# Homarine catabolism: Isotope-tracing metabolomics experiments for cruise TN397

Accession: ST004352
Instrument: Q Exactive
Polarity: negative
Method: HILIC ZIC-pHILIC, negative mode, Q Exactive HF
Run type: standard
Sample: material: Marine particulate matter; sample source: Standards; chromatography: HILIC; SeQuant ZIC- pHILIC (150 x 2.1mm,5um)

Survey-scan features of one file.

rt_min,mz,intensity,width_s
21.86,185.0462,4.5e4,21
21.88,61.0174,3.8e5,6
21.90,226.9005,4.0e4,21
21.91,61.0359,1.3e5,36
21.93,61.0071,8.7e4,26
21.94,136.0142,4.6e4,12
21.97,76.9902,4.4e5,48
21.99,61.0006,5.1e5,65
21.99,107.0240,4.4e5,10
21.99,228.0888,8.1e4,25
21.99,117.0201,5.5e4,7
21.99,211.0735,4.7e4,6
22.02,226.9022,4.2e4,14
22.03,167.0568,6.8e4,25
22.03,61.0043,6.5e4,18
22.03,109.0032,5.2e4,25
22.07,61.0174,4.9e5,6
22.07,61.0088,8.5e4,22
22.07,164.0651,6.2e4,66
22.07,125.0710,6.2e4,56
22.07,102.0185,5.7e4,14
22.07,192.0774,4.8e4,28
22.07,77.0134,4.7e4,10
22.07,207.0883,4.5e4,7
22.08,99.0440,4.3e4,29
22.08,256.9465,4.0e4,9
22.10,61.0267,9.5e4,16
22.10,112.0505,5.3e4,11
22.10,88.0393,5.1e4,37
22.10,114.0550,4.8e4,44
22.10,124.0586,4.7e4,10
22.10,243.0999,4.3e4,27
22.10,108.0322,4.2e4,12
22.11,107.0368,8.2e4,14
22.11,228.0697,5.2e4,44
22.11,122.0237,4.8e4,29
22.11,220.0836,4.6e4,28
22.13,210.0782,7.1e4,32
22.13,126.0186,6.7e4,40
22.13,115.0051,5.2e4,15
22.13,68.0242,4.7e4,7
22.13,218.0680,4.3e4,9
22.14,123.0383,6.6e4,60
22.14,230.1046,4.0e4,7
22.17,96.0317,4.3e4,7
22.19,79.0290,1.1e5,55
22.19,225.0891,5.9e4,37
22.19,103.0290,4.9e4,7
22.20,112.0393,1.3e5,33
22.20,214.0810,7.4e4,16
22.20,217.0728,5.0e4,8
22.20,181.0725,4.6e4,12
22.22,176.0823,7.0e4,55
22.22,93.0195,5.7e4,33
22.22,92.0130,5.3e4,85
22.22,121.0033,4.5e4,7
22.22,158.0544,4.4e4,7
22.25,103.0389,1.7e5,19
22.25,124.0141,4.6e4,6
22.25,125.0539,4.3e4,15
22.27,76.0028,2.5e5,99
22.27,114.0186,2.2e5,44
22.27,61.0368,7.3e4,16
22.27,91.0389,6.0e4,37
22.27,84.0207,4.3e4,9
22.28,200.0938,6.5e4,34
22.28,200.0574,6.3e4,76
22.31,61.0020,4.3e5,5
22.31,124.0505,4.0e5,4
22.31,61.0270,8.2e4,14
22.31,230.1045,5.5e4,12
22.31,164.0571,5.0e4,13
22.33,61.2216,4.3e4,6
22.34,139.0139,4.4e4,13
22.36,111.0553,4.3e5,51
22.36,96.9589,2.7e5,8
22.36,84.0192,2.5e5,91
22.36,216.0889,1.1e5,38
22.36,142.0401,9.4e4,26
22.36,165.0408,8.1e4,57
22.36,191.0933,8.1e4,37
22.36,80.0242,6.9e4,19
22.36,83.0320,5.1e4,9
22.36,207.0882,5.1e4,7
22.36,146.0464,4.4e4,19
22.36,124.0587,4.4e4,9
22.37,161.0825,1.1e5,39
22.37,182.0564,6.5e4,14
22.37,110.0369,4.5e4,11
22.39,143.0354,9.0e4,46
22.39,158.0715,7.0e4,82
22.42,61.0173,3.7e5,7
22.42,196.0623,6.9e4,7
22.42,88.0393,4.4e4,18
22.44,172.0509,7.2e4,24
22.44,207.9529,6.0e4,45
22.47,135.0384,7.4e4,67
22.47,169.0512,7.2e4,17
22.47,153.0661,5.3e4,24
22.47,229.0843,4.6e4,16
